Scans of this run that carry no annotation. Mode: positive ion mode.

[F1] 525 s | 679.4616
mz:677.4498 ab:1.00, mz:644.9448 ab:0.65, mz:676.4598 ab:0.65, mz:322.1560 ab:0.62, mz:590.2678 ab:0.57, mz:676.0004 ab:0.56, mz:200.9510 ab:0.55, mz:225.1462 ab:0.55, mz:373.1514 ab:0.53, mz:232.1219 ab:0.52, mz:341.0145 ab:0.52, mz:498.0788 ab:0.51, mz:597.9812 ab:0.51, mz:612.3265 ab:0.47, mz:184.8850 ab:0.46, mz:283.2493 ab:0.46, mz:340.3533 ab:0.46, mz:370.2773 ab:0.45

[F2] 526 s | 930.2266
mz:930.2231 ab:1.00, mz:355.0676 ab:0.13, mz:357.0717 ab:0.11, mz:343.0179 ab:0.08, mz:341.0198 ab:0.07, mz:356.0691 ab:0.07, mz:359.0279 ab:0.06, mz:429.0975 ab:0.06, mz:270.0010 ab:0.06, mz:300.0604 ab:0.05, mz:927.3229 ab:0.05, mz:294.1020 ab:0.05, mz:403.2462 ab:0.05, mz:845.5463 ab:0.05, mz:237.8422 ab:0.05, mz:282.0431 ab:0.05, mz:371.0937 ab:0.05, mz:198.9808 ab:0.05

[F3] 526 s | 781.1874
mz:781.1870 ab:1.00, mz:268.9979 ab:0.16, mz:281.0492 ab:0.15, mz:356.0785 ab:0.15, mz:342.0185 ab:0.10, mz:359.0351 ab:0.10, mz:343.0068 ab:0.10, mz:357.0690 ab:0.09, mz:358.0720 ab:0.09, mz:297.0809 ab:0.09, mz:360.0428 ab:0.09, mz:282.0548 ab:0.09, mz:150.0676 ab:0.08, mz:573.6791 ab:0.07, mz:304.9797 ab:0.07, mz:343.1162 ab:0.07, mz:223.0635 ab:0.07, mz:207.0312 ab:0.06

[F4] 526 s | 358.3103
mz:358.3097 ab:1.00, mz:342.2774 ab:0.33, mz:343.2826 ab:0.22, mz:230.1533 ab:0.11, mz:202.1263 ab:0.07, mz:328.2603 ab:0.07, mz:203.9698 ab:0.06, mz:245.1743 ab:0.05, mz:176.0806 ab:0.04, mz:213.0045 ab:0.04, mz:260.0767 ab:0.03, mz:288.0612 ab:0.03, mz:186.1237 ab:0.03, mz:217.1492 ab:0.03, mz:326.2436 ab:0.03, mz:287.6965 ab:0.03, mz:356.3738 ab:0.03, mz:198.1311 ab:0.03

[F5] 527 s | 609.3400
mz:609.3417 ab:1.00, mz:355.0666 ab:0.62, mz:607.3276 ab:0.36, mz:606.4335 ab:0.35, mz:267.0012 ab:0.32, mz:283.2617 ab:0.30, mz:239.0956 ab:0.29, mz:607.4003 ab:0.27, mz:605.7150 ab:0.25, mz:203.0981 ab:0.24, mz:208.8939 ab:0.24, mz:147.0657 ab:0.24, mz:286.0082 ab:0.24, mz:226.9527 ab:0.23, mz:218.0946 ab:0.23, mz:268.9788 ab:0.23, mz:373.0704 ab:0.22, mz:132.9873 ab:0.22

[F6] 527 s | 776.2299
mz:281.0522 ab:1.00, mz:299.0609 ab:0.94, mz:355.0703 ab:0.75, mz:267.0005 ab:0.57, mz:356.0739 ab:0.51, mz:285.0045 ab:0.44, mz:359.0216 ab:0.42, mz:268.0042 ab:0.36, mz:225.0401 ab:0.32, mz:342.0186 ab:0.32, mz:360.0211 ab:0.29, mz:361.0196 ab:0.28, mz:223.0618 ab:0.26, mz:149.0468 ab:0.26, mz:207.0296 ab:0.26, mz:341.0109 ab:0.26, mz:430.0861 ab:0.25, mz:286.0127 ab:0.23

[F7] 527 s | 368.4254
mz:368.4234 ab:1.00, mz:366.2743 ab:0.32, mz:198.1283 ab:0.18, mz:133.0079 ab:0.17, mz:348.1633 ab:0.17, mz:226.1836 ab:0.16, mz:162.0825 ab:0.16, mz:166.9926 ab:0.15, mz:238.1308 ab:0.15, mz:282.2202 ab:0.15, mz:196.1721 ab:0.15, mz:266.9973 ab:0.14, mz:280.1710 ab:0.14, mz:286.6982 ab:0.14, mz:119.0877 ab:0.14, mz:348.2598 ab:0.14, mz:349.3303 ab:0.14, mz:354.1942 ab:0.14

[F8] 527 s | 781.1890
mz:781.1860 ab:1.00, mz:357.0703 ab:0.16, mz:268.9923 ab:0.14, mz:778.5346 ab:0.14, mz:122.0995 ab:0.11, mz:355.0726 ab:0.10, mz:325.9969 ab:0.10, mz:359.0316 ab:0.10, mz:361.0323 ab:0.09, mz:300.0798 ab:0.09, mz:519.2607 ab:0.09, mz:356.0635 ab:0.09, mz:225.0454 ab:0.08, mz:286.0143 ab:0.08, mz:299.0706 ab:0.08, mz:693.9825 ab:0.08, mz:206.0530 ab:0.08, mz:259.8746 ab:0.08

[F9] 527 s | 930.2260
mz:930.2232 ab:1.00, mz:227.0388 ab:0.14, mz:357.0637 ab:0.13, mz:287.0050 ab:0.13, mz:266.9946 ab:0.13, mz:281.0597 ab:0.10, mz:224.0664 ab:0.10, mz:285.0087 ab:0.10, mz:361.0269 ab:0.10, mz:927.6021 ab:0.09, mz:355.0687 ab:0.09, mz:429.0808 ab:0.08, mz:356.0699 ab:0.08, mz:359.0361 ab:0.08, mz:225.0561 ab:0.08, mz:299.1065 ab:0.07, mz:151.0396 ab:0.07, mz:241.1039 ab:0.07

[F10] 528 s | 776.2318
mz:355.0688 ab:1.00, mz:281.0493 ab:0.93, mz:299.0624 ab:0.87, mz:359.0289 ab:0.73, mz:301.0614 ab:0.62, mz:149.0464 ab:0.53, mz:356.0747 ab:0.52, mz:693.9986 ab:0.49, mz:223.0653 ab:0.42, mz:341.0732 ab:0.41, mz:357.0711 ab:0.40, mz:120.1413 ab:0.40, mz:341.0179 ab:0.40, mz:371.0959 ab:0.37, mz:372.1129 ab:0.37, mz:129.9862 ab:0.35, mz:313.2801 ab:0.34, mz:186.8114 ab:0.34

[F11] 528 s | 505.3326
mz:505.3362 ab:1.00, mz:184.8958 ab:0.32, mz:503.3414 ab:0.25, mz:503.3005 ab:0.23, mz:503.3939 ab:0.21, mz:387.4102 ab:0.20, mz:135.0091 ab:0.17, mz:365.3456 ab:0.16, mz:191.0902 ab:0.15, mz:301.1823 ab:0.14, mz:421.1951 ab:0.14, mz:489.3755 ab:0.13, mz:310.1312 ab:0.13, mz:401.3582 ab:0.13, mz:129.9499 ab:0.12, mz:418.8456 ab:0.12, mz:263.1963 ab:0.12, mz:421.2604 ab:0.12

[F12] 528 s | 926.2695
mz:355.0693 ab:1.00, mz:922.0029 ab:0.84, mz:923.0084 ab:0.74, mz:357.0674 ab:0.66, mz:356.0664 ab:0.60, mz:281.0523 ab:0.57, mz:149.0438 ab:0.50, mz:341.0170 ab:0.50, mz:359.0259 ab:0.41, mz:223.0635 ab:0.37, mz:373.0861 ab:0.36, mz:371.0988 ab:0.34, mz:266.9991 ab:0.33, mz:285.0062 ab:0.33, mz:299.0650 ab:0.30, mz:221.0814 ab:0.28, mz:430.0855 ab:0.28, mz:924.0059 ab:0.27

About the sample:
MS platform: maXis
Extract: methanol
Run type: standard
Dose: 10 µM
Study: NIH Pharmacologically Active Library
